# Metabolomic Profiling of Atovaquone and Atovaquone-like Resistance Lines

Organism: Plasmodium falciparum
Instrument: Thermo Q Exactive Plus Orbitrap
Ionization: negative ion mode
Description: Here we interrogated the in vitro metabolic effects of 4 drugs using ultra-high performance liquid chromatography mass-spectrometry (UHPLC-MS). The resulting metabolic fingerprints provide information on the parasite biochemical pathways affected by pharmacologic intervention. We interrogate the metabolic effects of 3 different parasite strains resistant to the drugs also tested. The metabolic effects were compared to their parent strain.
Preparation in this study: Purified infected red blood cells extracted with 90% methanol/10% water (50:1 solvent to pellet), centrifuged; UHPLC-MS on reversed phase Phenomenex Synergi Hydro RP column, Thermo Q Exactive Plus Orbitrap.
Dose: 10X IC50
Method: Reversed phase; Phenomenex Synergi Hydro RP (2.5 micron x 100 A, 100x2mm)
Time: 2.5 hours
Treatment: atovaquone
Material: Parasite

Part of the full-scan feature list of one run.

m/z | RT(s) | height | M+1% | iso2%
87.045 | 18 | 4.2e6 | - | -
201.025 | 46 | 1.3e7 | 10 | 14
236.992 | 46 | 7.1e5 | 3 | 18
343.037 | 46 | 2.9e6 | 33 | 29
283.028 | 48 | 3.6e6 | 4 | 15
365.032 | 49 | 2.3e6 | 11 | 14
447.035 | 49 | 2.2e6 | 16 | 11
145.098 | 65 | 1.3e6 | 7 | -
746.987 | 66 | 1.6e6 | - | -
650.013 | 66 | 7.7e5 | - | -
227.101 | 66 | 1.3e6 | 8 | -
567.006 | 67 | 7.3e6 | 14 | 5
633.036 | 67 | 3.0e6 | 17 | 5
715.039 | 67 | 1.6e6 | 24 | 6
141.017 | 67 | 1.8e8 | 5 | 1
223.020 | 67 | 3.4e7 | 7 | 1
305.023 | 67 | 3.4e7 | 9 | 1
387.026 | 67 | 2.1e7 | 11 | 2
320.997 | 67 | 1.5e7 | 9 | 6
156.991 | 67 | 1.4e7 | 4 | 7
403.000 | 67 | 1.3e7 | 11 | 6
469.029 | 67 | 1.1e7 | 11 | 2
485.003 | 67 | 9.5e6 | 13 | 6
551.032 | 67 | 6.1e6 | 14 | 3
238.994 | 67 | 5.4e6 | 6 | 6
649.010 | 67 | 4.8e6 | - | -
418.974 | 67 | 3.5e6 | 11 | 13
582.980 | 67 | 3.4e6 | 14 | 12
500.977 | 67 | 3.2e6 | 14 | 13
664.983 | 67 | 2.7e6 | 19 | 11
731.013 | 67 | 2.6e6 | 21 | 7
336.971 | 67 | 2.3e6 | 8 | 14
169.048 | 67 | 1.4e6 | 8 | -
127.001 | 67 | 8.3e5 | - | -
680.958 | 67 | 8.2e5 | 18 | 19
598.954 | 67 | 7.9e5 | - | -
236.065 | 68 | 8.3e5 | 7 | -
263.097 | 68 | 1.7e6 | 14 | 3
154.062 | 68 | 1.2e6 | 7 | -
184.059 | 69 | 1.5e6 | 7 | -
173.104 | 69 | 9.4e5 | 6 | -
102.056 | 69 | 8.8e5 | 4 | -
324.203 | 71 | 9.0e5 | 12 | -
227.065 | 73 | 3.5e6 | 8 | 1
186.038 | 73 | 2.3e6 | 5 | -
213.049 | 73 | 1.9e6 | 6 | -
401.098 | 73 | 1.6e6 | 14 | 4
309.068 | 73 | 7.5e5 | 10 | -
319.094 | 73 | 1.2e7 | 11 | 4
131.046 | 73 | 5.2e6 | 4 | -
239.077 | 73 | 4.5e6 | 9 | 2
104.035 | 73 | 2.7e6 | 4 | -
179.056 | 73 | 2.5e6 | 6 | -
364.116 | 73 | 1.4e6 | 11 | 3
391.127 | 73 | 1.1e6 | 11 | -
113.036 | 73 | 1.1e6 | 5 | -
335.068 | 73 | 1.1e6 | 11 | 7
200.054 | 73 | 1.0e6 | - | -
272.086 | 73 | 7.6e5 | - | -
145.062 | 74 | 2.3e7 | 5 | 1
181.072 | 74 | 5.2e6 | - | -
405.142 | 74 | 2.1e6 | 14 | 4
325.125 | 74 | 1.6e6 | 10 | -
298.114 | 74 | 1.4e6 | 8 | -
284.099 | 74 | 1.2e6 | 9 | 23
175.072 | 74 | 9.0e5 | 8 | -
378.132 | 74 | 8.5e5 | 17 | -
497.172 | 74 | 8.8e6 | 14 | 7
118.051 | 74 | 2.9e6 | 5 | -
185.093 | 74 | 8.6e5 | 9 | -
300.130 | 74 | 8.4e5 | 10 | -
513.145 | 74 | 7.6e5 | 19 | 13
237.091 | 75 | 3.3e8 | 9 | 4
383.161 | 75 | 1.1e7 | 13 | 4
369.145 | 75 | 3.4e6 | 12 | 4
238.089 | 75 | 1.4e6 | - | -
215.104 | 75 | 1.2e6 | 10 | -
130.051 | 75 | 1.4e6 | 5 | -
735.271 | 75 | 1.2e6 | 26 | 12
417.155 | 76 | 1.5e7 | 15 | 4
713.289 | 76 | 2.3e6 | 29 | 10
475.190 | 77 | 4.2e7 | 17 | 8
419.170 | 77 | 2.8e7 | 16 | 4
237.054 | 77 | 7.5e5 | 9 | -
658.256 | 80 | 1.8e6 | 26 | 7
616.209 | 80 | 7.4e5 | 21 | 6
420.158 | 81 | 8.1e6 | 11 | 2
378.111 | 81 | 5.8e6 | 10 | 4
561.176 | 82 | 1.1e6 | 16 | 5
242.079 | 83 | 3.4e7 | 8 | 1
168.043 | 83 | 8.1e6 | 4 | -
114.056 | 83 | 2.7e6 | 6 | -
401.160 | 83 | 7.1e5 | 14 | 5
140.012 | 85 | 2.3e7 | - | -
323.078 | 85 | 4.2e6 | - | -
425.146 | 85 | 1.5e6 | 13 | 2
281.031 | 85 | 1.4e6 | 4 | 2
272.090 | 85 | 9.4e5 | 9 | -
217.119 | 86 | 1.4e6 | 11 | 1
222.015 | 88 | 1.0e6 | - | -
324.083 | 88 | 7.4e5 | - | -
187.109 | 89 | 7.2e5 | 9 | -
195.087 | 90 | 4.7e6 | 8 | 1
415.184 | 90 | 2.1e6 | 17 | 2
223.082 | 92 | 5.5e6 | 9 | 1
163.061 | 92 | 4.4e6 | 6 | 1
252.145 | 93 | 1.1e6 | 11 | -
280.140 | 94 | 4.0e6 | 12 | 1
299.138 | 94 | 1.3e6 | 10 | -
116.072 | 94 | 2.3e7 | 0 | -
117.075 | 94 | 1.3e6 | 2 | -
255.132 | 95 | 1.5e6 | 12 | -
198.075 | 95 | 3.1e6 | 9 | 1
128.072 | 100 | 1.1e7 | 7 | -
210.075 | 100 | 2.1e6 | 9 | -
225.098 | 105 | 2.5e6 | 9 | 2
165.077 | 105 | 2.2e6 | 6 | 1
173.093 | 107 | 9.7e5 | 6 | 1
156.991 | 107 | 9.7e5 | - | -
223.020 | 112 | 1.0e6 | 7 | 2
141.017 | 112 | 1.4e7 | 5 | -
148.044 | 116 | 5.0e6 | 5 | 4
230.047 | 116 | 1.1e6 | 7 | 4
253.086 | 127 | 7.5e5 | 9 | 4
217.119 | 127 | 8.1e5 | 10 | -
387.117 | 139 | 2.4e6 | 13 | -
130.087 | 144 | 3.7e7 | 6 | -
283.164 | 144 | 1.6e6 | 13 | -
212.090 | 145 | 2.9e6 | 9 | -
150.042 | 154 | 1.0e6 | 5 | -
283.164 | 155 | 1.5e6 | 13 | -
130.087 | 156 | 4.2e7 | 0 | -
131.090 | 156 | 2.8e6 | 2 | -
226.075 | 156 | 7.3e5 | 7 | 5
333.143 | 158 | 1.1e6 | 17 | -
180.066 | 159 | 2.2e7 | 10 | 1
383.122 | 159 | 8.9e5 | 21 | -
203.067 | 161 | 1.8e6 | 7 | -
262.069 | 161 | 1.2e6 | 13 | -
201.124 | 162 | 1.4e6 | 10 | -
121.029 | 168 | 7.7e5 | - | -
217.034 | 169 | 8.5e5 | 9 | -
135.031 | 170 | 7.4e6 | 6 | -
189.052 | 173 | 6.0e6 | 7 | 1
253.086 | 177 | 7.1e5 | 8 | 4
203.067 | 179 | 1.8e6 | 7 | 2
239.033 | 180 | 2.5e6 | 8 | 1
219.062 | 182 | 1.6e6 | 8 | 2
373.209 | 191 | 9.7e5 | 16 | -
249.978 | 193 | 1.1e6 | - | -
217.003 | 194 | 3.0e6 | - | -
158.939 | 194 | 1.2e6 | 3 | -
254.116 | 194 | 9.3e5 | 9 | -
155.002 | 194 | 8.3e5 | - | -
168.028 | 198 | 7.1e5 | 7 | -
228.049 | 199 | 1.4e6 | 8 | 1
116.929 | 203 | 6.8e6 | - | -
146.027 | 203 | 7.7e5 | 4 | -
117.929 | 203 | 7.3e5 | - | -
315.081 | 203 | 7.7e6 | 12 | 2
146.063 | 203 | 1.0e6 | 8 | -
87.045 | 204 | 9.2e6 | 5 | -
243.098 | 204 | 7.7e6 | 11 | 1
245.971 | 204 | 2.3e6 | 5 | 3
146.064 | 204 | 1.2e6 | 7 | -
346.010 | 204 | 8.7e5 | - | -
201.981 | 204 | 7.2e5 | - | -
148.050 | 205 | 3.3e6 | 5 | -
183.970 | 205 | 8.9e5 | - | -
146.028 | 207 | 1.5e6 | - | -
147.043 | 208 | 8.9e5 | 10 | -
293.099 | 208 | 8.4e6 | 11 | -
146.046 | 209 | 4.3e8 | 6 | -
128.035 | 209 | 1.2e7 | 6 | 1
102.056 | 209 | 4.3e6 | - | -
229.083 | 213 | 5.6e7 | 10 | 1
398.118 | 216 | 1.8e6 | 15 | -
228.049 | 221 | 1.2e6 | 8 | 2
382.173 | 223 | 4.2e6 | 18 | 1
187.109 | 226 | 1.5e6 | 9 | -
217.003 | 239 | 3.3e6 | 7 | 1
141.017 | 247 | 1.1e7 | 5 | -
158.939 | 247 | 1.3e6 | - | -
132.030 | 261 | 7.1e7 | 4 | -
88.040 | 261 | 2.0e6 | 4 | -
115.004 | 261 | 2.0e6 | 6 | -
292.060 | 261 | 1.1e6 | 6 | -
114.020 | 261 | 7.3e5 | 6 | -
137.040 | 262 | 9.0e6 | - | -
287.050 | 262 | 4.2e6 | 9 | 2
214.033 | 268 | 1.3e6 | 7 | 1
171.041 | 274 | 4.9e6 | 7 | 1
189.052 | 274 | 3.5e6 | 7 | 1
211.034 | 274 | 9.3e5 | - | -
246.073 | 287 | 1.5e6 | 9 | 1
96.970 | 287 | 7.1e5 | - | -
155.002 | 300 | 9.7e5 | - | -
203.067 | 303 | 1.1e6 | 8 | 2
233.078 | 316 | 3.0e6 | 9 | 1
290.099 | 337 | 1.0e6 | 13 | 1
249.978 | 337 | 1.4e6 | - | -
272.089 | 344 | 1.0e6 | - | -
333.059 | 345 | 8.3e5 | 10 | -
547.121 | 347 | 1.8e6 | 16 | 4
258.038 | 349 | 2.0e6 | 7 | 2
241.012 | 350 | 5.0e6 | 7 | 2
164.072 | 356 | 2.0e7 | 10 | -
246.075 | 356 | 1.7e6 | 13 | -
151.061 | 365 | 1.8e6 | - | -
195.051 | 366 | 6.0e6 | 7 | 1
135.030 | 370 | 7.2e5 | 7 | 2
267.073 | 373 | 1.5e6 | 11 | -
247.093 | 375 | 1.6e6 | 8 | 1
445.053 | 382 | 9.6e6 | 12 | 2
467.035 | 383 | 1.1e6 | 10 | 2
232.975 | 387 | 8.3e5 | 7 | -
141.017 | 396 | 1.1e7 | 5 | 1
231.098 | 399 | 2.2e6 | 10 | 3
217.003 | 400 | 4.2e6 | 7 | -
121.029 | 401 | 1.1e6 | - | -
269.075 | 404 | 8.2e5 | 9 | -
383.114 | 410 | 2.9e6 | 15 | 4
178.973 | 410 | 2.3e6 | - | -
481.091 | 411 | 2.0e6 | 14 | 4
174.947 | 412 | 8.7e5 | - | -
216.928 | 413 | 1.8e6 | - | -
314.905 | 413 | 1.2e6 | - | -
412.882 | 414 | 1.7e6 | - | -
160.935 | 414 | 1.4e6 | - | -
510.859 | 414 | 8.1e5 | - | -
115.921 | 416 | 9.8e5 | - | -
100.933 | 416 | 8.1e5 | - | -
196.894 | 417 | 3.4e6 | - | -
443.047 | 418 | 7.3e5 | - | -
247.093 | 419 | 6.1e6 | - | -
345.070 | 419 | 3.3e6 | 9 | 2
96.979 | 420 | 8.3e5 | - | -
96.959 | 422 | 9.0e5 | - | -
174.947 | 424 | 7.5e5 | - | -
96.980 | 424 | 7.6e5 | - | -
117.929 | 424 | 7.2e5 | - | -
115.921 | 425 | 7.5e5 | - | -
96.960 | 425 | 1.6e6 | - | -
96.979 | 426 | 1.6e6 | - | -
96.960 | 426 | 1.1e6 | - | -
158.925 | 428 | 9.4e5 | - | -
178.940 | 428 | 7.9e5 | - | -
96.969 | 429 | 4.3e8 | 0 | 1
87.045 | 429 | 8.5e6 | - | -
156.991 | 429 | 1.3e6 | - | -
586.854 | 429 | 3.7e6 | 1 | -
195.950 | 429 | 7.2e5 | - | -
115.921 | 430 | 7.2e5 | - | -
245.043 | 430 | 3.2e6 | 6 | -
196.894 | 430 | 2.3e6 | - | -
194.946 | 431 | 2.7e8 | 0 | 2
292.923 | 431 | 1.1e8 | 0 | 2
176.936 | 431 | 6.3e7 | - | -
390.900 | 431 | 2.5e7 | - | -
488.877 | 431 | 7.9e6 | - | -
140.976 | 431 | 2.5e6 | - | -
96.959 | 431 | 1.3e6 | - | -
684.831 | 431 | 1.3e6 | - | -
158.925 | 431 | 1.0e6 | - | -
178.940 | 431 | 8.6e5 | - | -
392.905 | 431 | 7.6e5 | - | -
96.979 | 432 | 1.3e6 | - | -
96.960 | 434 | 1.1e6 | - | -
429.058 | 434 | 1.0e6 | 13 | -
96.980 | 434 | 9.2e5 | - | -
196.894 | 438 | 2.3e6 | - | -
356.999 | 439 | 1.5e7 | - | -
454.976 | 440 | 6.3e6 | 6 | 3
552.953 | 440 | 1.3e6 | 9 | 4
259.022 | 441 | 2.8e7 | 7 | 1
519.052 | 441 | 1.6e6 | 13 | 4
358.003 | 441 | 1.1e6 | 37 | 3
216.928 | 443 | 1.5e6 | - | -
174.947 | 443 | 7.1e5 | - | -
289.213 | 443 | 9.9e5 | 17 | -
140.986 | 445 | 1.3e6 | 2 | 4
130.944 | 445 | 1.3e6 | - | -
115.921 | 445 | 1.0e6 | - | -
310.202 | 446 | 1.0e6 | 17 | -
178.973 | 447 | 2.3e6 | - | -
345.276 | 447 | 8.5e5 | 18 | -
141.017 | 447 | 7.4e6 | 4 | 1
103.040 | 447 | 1.9e6 | 5 | -
119.035 | 447 | 8.9e5 | 5 | -
89.024 | 447 | 8.9e5 | - | -
423.092 | 447 | 7.4e5 | 13 | -
325.115 | 448 | 2.6e6 | 14 | -
304.115 | 448 | 1.9e6 | 11 | -
217.003 | 448 | 1.5e6 | - | -
321.231 | 448 | 1.4e6 | 17 | 30
265.169 | 448 | 8.2e5 | 12 | 32
110.976 | 448 | 8.0e5 | - | -
122.976 | 448 | 7.0e5 | - | -
289.033 | 449 | 2.3e6 | - | -
154.928 | 449 | 1.3e6 | - | -
284.155 | 449 | 7.7e5 | 12 | 62
136.892 | 450 | 2.1e6 | - | -
214.113 | 450 | 7.8e5 | 10 | 67
135.895 | 450 | 7.3e5 | 7 | 40
132.946 | 450 | 6.5e6 | - | -
134.895 | 450 | 6.2e6 | - | -
197.808 | 450 | 5.7e6 | 2 | 48
195.811 | 450 | 4.6e6 | 2 | -
134.943 | 450 | 2.1e6 | - | -
229.012 | 451 | 3.8e6 | 6 | 1
326.989 | 451 | 9.4e5 | 5 | 2
326.065 | 451 | 8.6e5 | 14 | 33
200.098 | 453 | 7.3e6 | - | -
202.095 | 453 | 4.9e6 | 9 | 17
177.040 | 453 | 8.1e5 | 7 | -
146.046 | 458 | 8.7e6 | 6 | 1
268.983 | 459 | 9.7e5 | 4 | 2
256.160 | 460 | 1.2e7 | 13 | 67
172.010 | 460 | 7.3e5 | - | -
171.006 | 461 | 2.1e7 | 0 | 1
260.154 | 461 | 1.4e6 | - | -
343.020 | 461 | 9.0e5 | 6 | 2
89.024 | 465 | 4.4e7 | 0 | 1
125.001 | 465 | 1.7e6 | 3 | 36
329.039 | 465 | 9.5e5 | 10 | -
157.025 | 465 | 6.2e7 | 6 | 1
113.036 | 465 | 1.0e7 | 5 | -
233.078 | 465 | 2.2e6 | 9 | 1
90.028 | 465 | 1.4e6 | 2 | -
315.058 | 466 | 2.6e6 | 11 | 2
255.002 | 466 | 1.1e6 | 6 | -
203.067 | 467 | 9.5e5 | 8 | -
92.928 | 468 | 9.9e5 | - | -
199.038 | 470 | 1.1e7 | 5 | 1
137.023 | 470 | 8.5e5 | 4 | -
155.002 | 472 | 1.3e6 | - | -
126.020 | 472 | 8.8e5 | 5 | 4
229.012 | 473 | 3.6e6 | - | -
144.030 | 473 | 2.7e6 | 5 | -
128.035 | 474 | 3.0e7 | 6 | 1
164.012 | 474 | 1.6e6 | 5 | 36
321.231 | 480 | 8.3e5 | - | -
110.985 | 481 | 3.2e6 | 1 | -
334.033 | 481 | 2.6e6 | 12 | 1
211.001 | 481 | 1.2e6 | 6 | -
203.083 | 483 | 2.8e6 | 13 | -
249.055 | 485 | 1.5e6 | 9 | 5
116.972 | 486 | 1.0e6 | - | -
159.103 | 486 | 7.3e5 | - | -
171.027 | 487 | 8.4e5 | 6 | 4
184.002 | 490 | 2.4e6 | - | -
259.022 | 493 | 1.4e6 | 6 | -
247.093 | 494 | 4.5e6 | 10 | 1
178.973 | 495 | 1.2e6 | - | -
223.020 | 495 | 1.2e6 | 8 | -
194.095 | 496 | 1.6e6 | - | -
307.080 | 496 | 7.8e5 | - | -
217.083 | 501 | 1.5e6 | 9 | -
306.076 | 501 | 8.2e7 | 12 | 4
613.160 | 501 | 4.9e6 | 20 | 7
404.053 | 501 | 1.5e6 | 11 | 5
635.142 | 501 | 7.3e5 | 22 | 7
328.058 | 503 | 3.9e6 | - | -
160.061 | 510 | 7.5e5 | 7 | -
116.972 | 515 | 7.5e5 | 2 | -
127.001 | 516 | 2.2e6 | - | -
146.966 | 525 | 3.6e6 | - | -
143.991 | 525 | 2.4e6 | 2 | -
124.984 | 525 | 1.1e6 | - | -
188.018 | 526 | 9.4e5 | - | -
130.051 | 531 | 2.1e6 | 5 | -
141.017 | 533 | 2.6e7 | 4 | -
185.043 | 533 | 2.2e6 | - | -
155.010 | 533 | 1.8e6 | 5 | -
223.020 | 533 | 1.8e6 | - | -
308.125 | 533 | 1.6e6 | 14 | -
168.991 | 541 | 1.9e6 | - | -
151.061 | 541 | 1.2e6 | 6 | -
299.006 | 546 | 8.7e5 | - | -
103.040 | 547 | 6.6e6 | 4 | -
218.140 | 547 | 4.3e6 | - | -
116.929 | 547 | 2.2e6 | - | -
130.944 | 549 | 1.0e6 | - | -
249.055 | 550 | 2.4e6 | 9 | 6
115.921 | 550 | 8.5e5 | - | -
87.009 | 551 | 4.3e6 | 3 | 1
169.012 | 551 | 1.3e6 | 6 | -
662.603 | 559 | 2.5e6 | 9 | -
540.053 | 559 | 1.6e6 | 14 | 3
662.102 | 559 | 2.1e7 | 24 | 4
158.119 | 570 | 1.8e6 | 9 | -
185.043 | 570 | 1.6e6 | 7 | 1
127.001 | 570 | 1.6e6 | 4 | -
223.020 | 570 | 1.3e6 | - | -
194.095 | 570 | 7.9e5 | 8 | 35
178.973 | 570 | 7.7e5 | - | -
323.029 | 614 | 3.6e6 | 10 | 2
245.114 | 617 | 1.0e6 | 12 | 2
296.185 | 619 | 1.6e6 | - | -
214.181 | 619 | 1.6e7 | 13 | -
